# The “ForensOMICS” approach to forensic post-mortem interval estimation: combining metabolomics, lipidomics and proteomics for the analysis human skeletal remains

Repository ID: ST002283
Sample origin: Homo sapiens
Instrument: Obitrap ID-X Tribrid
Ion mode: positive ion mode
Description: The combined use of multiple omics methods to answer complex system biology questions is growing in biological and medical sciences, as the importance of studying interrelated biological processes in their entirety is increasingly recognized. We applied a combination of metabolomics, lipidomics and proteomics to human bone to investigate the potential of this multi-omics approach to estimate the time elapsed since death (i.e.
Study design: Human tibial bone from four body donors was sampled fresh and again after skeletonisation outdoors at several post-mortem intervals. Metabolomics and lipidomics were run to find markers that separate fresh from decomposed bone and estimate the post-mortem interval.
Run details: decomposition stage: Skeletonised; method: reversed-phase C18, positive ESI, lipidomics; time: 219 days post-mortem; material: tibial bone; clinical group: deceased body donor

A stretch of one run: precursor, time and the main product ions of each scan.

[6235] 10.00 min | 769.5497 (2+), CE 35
ProductMz: 133.0860 173.4571 173.4666 177.1124 194.5541 221.1388 368.6390 441.2829 468.3801 471.8269 495.4057 496.4091 580.5401 677.5328 678.5373 1256.9155 1273.3748 1301.9501
Height: 0.48 0.65 0.19 0.29 0.06 0.10 0.07 0.31 0.15 0.07 0.14 0.19 0.17 1.00 0.18 0.07 0.07 0.08

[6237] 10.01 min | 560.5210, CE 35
ProductMz: 89.0597 133.0862 271.2394 348.2964 393.8476 449.4038 490.2776 542.4406 543.5278 560.5204
Height: 0.01 0.01 0.01 0.01 0.01 0.01 0.01 0.03 0.01 1.00

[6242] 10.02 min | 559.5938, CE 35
ProductMz: 96.0019 97.0976 173.4554 173.4651 559.5934
Height: 0.01 0.01 0.08 0.08 1.00

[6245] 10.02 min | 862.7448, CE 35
ProductMz: 95.0855 105.0698 177.1121 224.1168 261.2212 297.1845 434.4541 573.4889 827.7146
Height: 0.28 0.35 0.46 0.42 0.57 0.46 0.52 0.83 1.00

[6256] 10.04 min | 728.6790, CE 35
ProductMz: 83.0862 89.0604 95.0863 109.1022 264.2713 280.3026 282.2820 292.3027 293.2867 300.2924 310.3135 328.3242 404.3569 444.3882 674.6514 692.6622 710.6728 728.6837
Height: 0.03 0.04 0.05 0.03 0.06 0.04 0.12 0.17 0.04 0.03 0.31 0.07 0.04 0.03 0.12 0.24 1.00 0.23

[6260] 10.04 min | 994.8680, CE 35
ProductMz: 120.8985 127.0010 133.0863 143.8264 165.0916 212.0581 212.1728 261.8623 363.0237 393.6566 480.7813 577.5241 598.6584 774.1124 832.0943
Height: 0.38 0.47 0.52 0.38 0.56 0.49 0.50 0.57 0.59 0.61 0.63 1.00 0.50 0.63 0.58

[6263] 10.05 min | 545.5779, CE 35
ProductMz: 124.1311 133.1015 178.9051 219.1018 545.5783
Height: 0.01 0.01 0.01 0.01 1.00

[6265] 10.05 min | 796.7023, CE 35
ProductMz: 94.0984 121.8784 172.0303 176.0205 227.2007 228.8093 265.7792 278.2846 296.7172 437.2523 470.2447 494.3954 508.4036 512.7006 530.4197 607.5575 685.1367
Height: 0.25 0.32 0.41 0.39 1.00 0.39 0.43 0.48 0.48 0.46 0.43 0.62 0.47 0.48 0.96 0.56 0.51

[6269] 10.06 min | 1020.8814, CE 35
ProductMz: 113.9688 120.8878 127.9018 238.8233 311.6735 340.8388 649.5016 919.8672
Height: 0.53 0.61 0.69 0.87 0.88 0.86 1.00 0.95

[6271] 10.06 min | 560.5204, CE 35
ProductMz: 449.4034 560.5201
Height: 0.03 1.00

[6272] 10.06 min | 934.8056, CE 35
ProductMz: 119.8554 119.9789 141.1331 143.8619 147.1180 165.0911 179.9631 191.9240 194.9208 216.7586 242.9192 288.7088 328.0887 603.5323 615.4998 617.5117 721.3518 934.8150
Height: 0.24 0.26 0.33 0.31 0.26 0.78 0.35 0.39 0.42 0.36 0.35 0.35 0.40 0.38 0.51 0.69 0.49 1.00

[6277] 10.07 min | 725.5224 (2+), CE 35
ProductMz: 133.0860 173.4538 173.4634 177.1124 199.1248 221.1387 221.6400 242.8380 251.1726 341.3420 361.9958 369.3530 407.4365 466.7132 583.8068 784.4874 1207.8104 1429.4132
Height: 0.71 0.33 1.00 0.41 0.09 0.21 0.11 0.09 0.10 0.12 0.10 0.15 0.10 0.10 0.11 0.14 0.12 0.11

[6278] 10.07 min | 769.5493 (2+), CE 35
ProductMz: 133.0860 147.3411 147.3506 147.3599 147.3707 173.4557 173.4653 177.1125 199.1257 221.1386 341.3429 441.2820 468.3760 496.4106 539.3937 580.5436 677.5333 678.5377
Height: 1.00 0.19 0.19 0.33 0.18 0.41 0.37 0.59 0.13 0.28 0.21 0.17 0.17 0.13 0.13 0.13 0.50 0.19

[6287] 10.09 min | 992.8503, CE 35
ProductMz: 108.0137 133.0860 133.0910 159.9070 177.1129 341.3405 385.3686 659.0790 756.4265 975.7248
Height: 0.12 1.00 0.20 0.16 0.26 0.28 0.27 0.23 0.24 0.32

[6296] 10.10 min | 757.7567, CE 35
ProductMz: 165.0912 299.0634 329.2592 441.2837 455.3008 665.5339 665.5967 739.7458 757.7560
Height: 0.01 0.01 0.01 0.04 0.01 0.09 0.01 0.07 1.00

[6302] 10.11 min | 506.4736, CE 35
ProductMz: 89.0596 133.0859 177.1124 506.4732
Height: 0.02 0.01 0.01 1.00

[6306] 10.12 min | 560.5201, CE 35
ProductMz: 173.4613 449.4034 560.5201
Height: 0.02 0.03 1.00

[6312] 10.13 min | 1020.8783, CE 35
ProductMz: 106.0499 193.9931 222.0672 230.2412 277.1771 287.1961 299.0503 322.8588 424.0099 502.7289 551.7898 582.2406
Height: 0.53 0.77 0.88 0.73 0.90 0.86 0.81 0.90 0.92 1.00 0.95 0.97

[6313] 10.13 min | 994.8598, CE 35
ProductMz: 134.0334 138.9045 158.0708 246.7811 258.9070 263.1331 279.3454 297.1393 650.9545 916.0620 923.6203
Height: 0.54 0.66 0.62 0.65 0.67 0.58 0.81 0.74 0.77 1.00 0.79

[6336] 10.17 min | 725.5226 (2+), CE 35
ProductMz: 133.0861 173.4604 175.0971 177.1125 199.1257 221.1389 221.6402 239.1501 265.1649 283.1758 327.2031 341.3430 385.3684 591.3715 718.0090 811.4941 917.5750 1213.8850
Height: 1.00 0.75 0.09 0.56 0.09 0.30 0.11 0.09 0.13 0.13 0.11 0.12 0.12 0.11 0.10 0.09 0.10 0.11

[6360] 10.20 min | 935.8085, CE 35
ProductMz: 109.9794 165.0912 246.9670 341.7570 388.7239 533.6816 889.2017
Height: 0.27 1.00 0.42 0.50 0.54 0.55 0.56

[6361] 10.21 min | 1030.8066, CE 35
ProductMz: 109.1011 265.2529 339.2905 577.5200
Height: 0.02 0.02 0.05 1.00

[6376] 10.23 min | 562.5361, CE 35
ProductMz: 89.0597 133.0860 544.5654 562.5355
Height: 0.01 0.01 0.01 1.00

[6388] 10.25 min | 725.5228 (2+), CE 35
ProductMz: 133.0860 173.4616 177.1125 185.3093 202.0614 221.1386 225.1424 252.6288 286.5098 341.3406 353.2148 406.3002 432.5208 658.6140 713.5784 799.3967 917.5779 951.7003
Height: 0.48 1.00 0.10 0.06 0.07 0.12 0.07 0.08 0.06 0.06 0.07 0.06 0.07 0.15 0.07 0.07 0.07 0.07

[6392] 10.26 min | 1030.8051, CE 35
ProductMz: 109.1013 276.7450 310.9660 339.2906 343.0024 577.4432 577.5200 633.5994 854.5577
Height: 0.02 0.02 0.02 0.02 0.03 0.03 1.00 0.02 0.02

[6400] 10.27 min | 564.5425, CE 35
ProductMz: 76.9797 89.0598 133.0862 212.7895 223.0642 225.0429 298.8412 359.0288 429.0901 436.1198 438.1565 564.5427
Height: 0.01 0.02 0.01 0.01 0.02 0.01 0.01 0.01 0.01 0.01 0.01 1.00

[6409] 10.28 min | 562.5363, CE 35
ProductMz: 173.4630 562.5357
Height: 0.01 1.00

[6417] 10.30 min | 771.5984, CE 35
ProductMz: 89.0596 95.0855 133.0860 286.9093 406.4491 429.0795 437.3199 469.3149 651.0996 679.5493 693.8412 771.5985
Height: 0.03 0.03 0.03 0.02 0.02 0.02 0.02 0.37 0.02 1.00 0.02 0.30

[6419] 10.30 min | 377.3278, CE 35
ProductMz: 71.0856 73.0284 73.0433 85.1011 89.0598 151.0968 184.1135 195.1233 201.8650 202.0999 220.2523 274.7267 320.1147
Height: 0.67 0.59 0.28 0.41 1.00 0.72 0.29 0.42 0.28 0.33 0.30 0.35 0.28

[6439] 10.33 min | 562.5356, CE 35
ProductMz: 173.4560 562.5355
Height: 0.01 1.00

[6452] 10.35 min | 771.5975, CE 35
ProductMz: 89.0599 102.1003 104.9194 105.0462 110.9465 133.0867 148.9842 157.0657 273.1438 343.2756 357.2261 367.7202 391.8479 444.8855 469.3153 679.5502 771.5981
Height: 0.05 0.03 0.02 0.03 0.03 0.03 0.04 0.04 0.05 0.07 0.05 0.05 0.05 0.06 0.49 1.00 0.36

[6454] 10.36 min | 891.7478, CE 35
ProductMz: 137.0963 165.0914 166.0949 177.0916 203.1069 205.1227 231.1384 375.2539 427.3593 428.3635 429.3750 444.3850 445.3899 462.3964 576.5129 700.8043 856.7515 873.7507
Height: 0.03 1.00 0.05 0.03 0.03 0.09 0.03 0.03 0.36 0.10 0.07 0.10 0.10 0.07 0.03 0.03 0.05 0.12

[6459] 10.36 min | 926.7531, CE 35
ProductMz: 95.0854 121.1013 149.8573 152.8374 195.2161 271.2988 303.7345 324.2440 325.7308 392.4012 535.1414 873.7176
Height: 0.44 0.60 0.58 0.55 0.64 0.73 0.73 0.76 0.69 0.76 0.68 1.00

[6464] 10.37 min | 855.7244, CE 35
ProductMz: 165.0912 175.0758 177.0915 189.0914 191.1070 203.1073 290.8585 322.1206 323.1287 337.1440 427.3568 429.3754 439.3595 441.3763 589.4280 631.4734 693.6570 855.7231
Height: 1.00 0.16 0.26 0.18 0.15 0.27 0.16 0.22 0.18 0.36 0.35 0.18 0.31 0.23 0.35 0.27 0.30 0.76

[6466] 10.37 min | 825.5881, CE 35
ProductMz: 95.0855 229.1593 255.1741 341.2389 353.2843 367.3007 397.3115 399.2707 431.2980 441.2842 488.5660 797.5916 807.5742 825.5866
Height: 0.01 0.01 0.01 0.01 0.01 0.02 0.02 0.01 0.03 0.02 0.01 0.49 0.01 1.00

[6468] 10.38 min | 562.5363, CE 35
ProductMz: 173.4610 562.5356
Height: 0.03 1.00

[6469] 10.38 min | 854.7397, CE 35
ProductMz: 91.9965 98.0419 105.9164 111.9103 133.0862 165.0910 208.9480 230.1028 231.1288 246.1819 347.9134 403.4477 485.8142 491.0741 700.5965
Height: 0.36 0.37 0.48 0.42 0.62 1.00 0.60 0.80 0.61 0.78 0.71 0.85 0.72 0.62 0.77

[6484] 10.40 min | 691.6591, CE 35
ProductMz: 89.0598 133.0858 187.0368 244.3088 531.4135 651.5374 661.7651 691.6589
Height: 0.02 0.01 0.01 0.01 0.01 0.01 0.01 1.00

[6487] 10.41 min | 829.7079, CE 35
ProductMz: 151.0753 269.1177 281.1177 283.1331 285.1124 286.1212 287.1278 299.1282 301.1436 415.3573 550.4008 551.4089 563.4095 565.4252 605.4569 664.5869 707.5951 829.7072
Height: 0.18 0.09 0.20 0.20 0.62 0.07 0.08 0.17 0.10 0.09 0.08 0.10 0.22 0.32 0.14 0.13 0.07 1.00

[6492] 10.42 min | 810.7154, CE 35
ProductMz: 88.9953 95.0857 97.0370 97.1012 119.8887 119.9116 124.9668 155.8750 185.2128 206.0333 241.1722 241.8309 312.1871 412.0011 480.1015 537.4490 638.5248 702.4974
Height: 0.36 0.46 0.40 0.43 0.50 0.63 0.53 0.58 0.61 0.75 0.71 0.73 0.75 0.80 0.79 0.99 0.78 1.00

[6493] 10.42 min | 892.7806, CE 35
ProductMz: 151.0755 165.0914 166.0947 269.1180 281.1174 283.1339 285.1129 301.1443 427.3588 428.3621 429.3743 430.3773 550.4036 551.4114 563.4113 565.4269 605.4592 829.7091
Height: 0.08 0.66 0.15 0.06 0.09 0.10 0.29 0.08 0.15 0.18 0.12 0.13 0.07 0.06 0.16 0.33 0.10 1.00

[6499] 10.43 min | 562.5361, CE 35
ProductMz: 89.0595 112.9135 113.1339 133.0858 170.8242 248.9929 544.4544 544.5633 562.5356
Height: 0.02 0.01 0.01 0.01 0.01 0.01 0.01 0.01 1.00

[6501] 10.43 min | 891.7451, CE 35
ProductMz: 137.0961 151.0759 165.0914 177.0913 191.1070 205.1228 371.2968 427.3595 427.3891 429.3750 462.3995 573.4854 574.4940 576.5073 579.2507 680.0873 856.7504 873.7350
Height: 0.03 0.03 1.00 0.04 0.03 0.08 0.02 0.36 0.03 0.34 0.03 0.02 0.03 0.02 0.02 0.02 0.05 0.02

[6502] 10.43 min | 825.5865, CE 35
ProductMz: 93.0697 95.0854 146.0027 161.0960 165.0914 177.8490 235.0947 291.6892 367.3008 435.2576 441.2829 549.3433 614.2333 797.5909 798.3054 825.5863
Height: 0.01 0.01 0.01 0.01 0.02 0.01 0.01 0.01 0.02 0.01 0.02 0.02 0.01 0.49 0.01 1.00

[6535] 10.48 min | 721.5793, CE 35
ProductMz: 92.8895 166.0237 184.1294 264.2713 267.2794 333.6903 347.2967 347.9035 354.1096 394.0217 397.2794 658.6570 707.0726 715.1990 721.5856
Height: 0.01 0.01 0.01 0.08 0.01 0.01 0.03 0.01 0.01 0.01 0.39 0.03 0.01 0.01 1.00

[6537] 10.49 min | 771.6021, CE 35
ProductMz: 441.2837 679.5499 771.5977
Height: 0.44 1.00 0.29

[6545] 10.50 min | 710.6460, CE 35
ProductMz: 81.0705 95.0863 109.1020 123.1179 135.1180 147.1181 149.1339 161.1340 175.1496 203.1812 215.1813 243.2129 259.2444 367.3404 369.3164 369.3283 369.3562 665.4682
Height: 0.04 0.05 0.04 0.03 0.06 0.09 0.03 0.08 0.04 0.02 0.02 0.04 0.03 0.04 0.03 0.04 1.00 0.03

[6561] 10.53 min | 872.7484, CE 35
ProductMz: 97.9351 108.9899 113.8774 121.1442 136.9152 140.9099 165.0914 180.2204 216.2740 257.9330 315.3535 326.3654 335.1847 460.1262 568.7891
Height: 0.20 0.22 0.27 0.26 0.31 0.31 1.00 0.32 0.34 0.48 0.37 0.40 0.38 0.42 0.41

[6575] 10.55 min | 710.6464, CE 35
ProductMz: 81.0706 95.0863 107.0863 109.1021 121.1021 133.1024 135.1180 147.1182 149.1340 161.1339 175.1499 203.1815 215.1815 243.2129 259.2446 367.3405 369.3285 369.3562
Height: 0.04 0.05 0.02 0.05 0.03 0.03 0.07 0.09 0.04 0.08 0.03 0.03 0.03 0.03 0.03 0.04 0.03 1.00

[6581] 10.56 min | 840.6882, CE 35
ProductMz: 95.0857 95.9128 109.1011 134.8919 151.8147 163.0320 227.2008 512.7314 586.8169 760.5361 778.9203
Height: 0.70 0.31 0.49 0.45 0.58 0.53 1.00 0.68 0.79 0.80 0.81

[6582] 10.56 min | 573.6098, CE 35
ProductMz: 89.0597 466.0673 466.1753 573.6096
Height: 0.01 0.01 0.01 1.00

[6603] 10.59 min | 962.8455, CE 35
ProductMz: 99.9183 106.0030 165.0915 171.1416 191.9527 197.8694 204.9764 228.0723 314.3047 331.9611 335.2856 516.4781 534.3174 534.4895 603.0532 914.6253 962.8547
Height: 0.04 0.05 0.10 0.06 0.06 0.06 0.06 0.08 0.08 0.08 0.08 0.28 0.10 1.00 0.08 0.10 0.51

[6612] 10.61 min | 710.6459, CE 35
ProductMz: 81.0705 83.0860 95.0863 107.0862 109.1021 135.1180 147.1181 149.1337 161.1339 175.1499 243.2128 369.3560 370.3596 371.3623 497.2779 553.3409 609.4006 665.4666
Height: 0.07 0.04 0.07 0.04 0.06 0.09 0.11 0.04 0.09 0.05 0.05 1.00 0.08 0.07 0.05 0.05 0.04 0.07

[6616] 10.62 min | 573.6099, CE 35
ProductMz: 87.0439 89.0597 133.0858 201.8602 573.6096
Height: 0.01 0.02 0.01 0.01 1.00

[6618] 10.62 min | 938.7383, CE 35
ProductMz: 109.1010 142.0265 147.1172 165.0912 190.9034 215.9262 223.1507 292.9496 319.0565 344.8336 369.3535 416.3079 429.3749 510.3719 736.6325 747.2350 875.7496 938.7270
Height: 0.04 1.00 0.05 0.46 0.04 0.04 0.04 0.05 0.04 0.05 0.25 0.05 0.09 0.06 0.05 0.05 0.08 0.07

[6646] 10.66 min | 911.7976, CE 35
ProductMz: 95.0855 99.8666 109.9808 114.9620 121.8674 186.7799 229.2750 301.8890 303.7190 305.2279 308.9709 406.1496 677.7561 893.6545
Height: 0.22 0.24 0.25 0.27 0.32 0.37 0.39 0.45 0.46 0.42 0.45 0.49 0.45 1.00

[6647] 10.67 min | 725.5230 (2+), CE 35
ProductMz: 133.0859 134.0893 165.0910 173.4561 173.4656 177.1123 178.1158 199.1254 221.1385 283.1755 341.3431 444.3844 649.5688 708.6886 717.5070 1081.7990 1169.8539 1213.8842
Height: 1.00 0.13 0.10 0.43 0.27 0.45 0.09 0.17 0.28 0.16 0.12 0.11 0.16 0.27 0.12 0.09 0.11 0.11

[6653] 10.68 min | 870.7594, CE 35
ProductMz: 95.0855 97.1012 109.1012 123.1171 165.0912 214.9639 239.2369 252.2695 280.2636 317.2516 326.2695 340.2857 380.0332 611.4077 632.5270 729.2431 852.6156 870.7609
Height: 0.06 0.03 0.04 0.03 0.12 0.03 0.08 0.05 0.13 0.08 1.00 0.08 0.03 0.03 0.04 0.03 0.04 0.08

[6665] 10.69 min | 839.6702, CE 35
ProductMz: 108.8734 114.0146 114.0324 114.8872 139.9668 165.0911 184.8586 271.1275 286.2937 313.3631 378.9170 391.0646 449.5219 613.9145 668.5155 839.6613
Height: 0.35 0.29 0.35 0.39 0.35 1.00 0.47 0.52 0.47 0.54 0.53 0.54 0.60 0.56 0.57 0.89

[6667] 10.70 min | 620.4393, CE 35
ProductMz: 87.0440 89.0598 126.0250 133.0861 160.8209 177.1121 196.9970 217.0535 222.0160 233.1901 239.1492 252.2694 277.2169 515.8486 602.5604 603.4111 620.4434
Height: 0.12 0.40 0.12 0.33 0.12 0.21 0.12 0.12 0.11 0.18 0.14 0.19 0.29 0.13 0.17 0.40 1.00
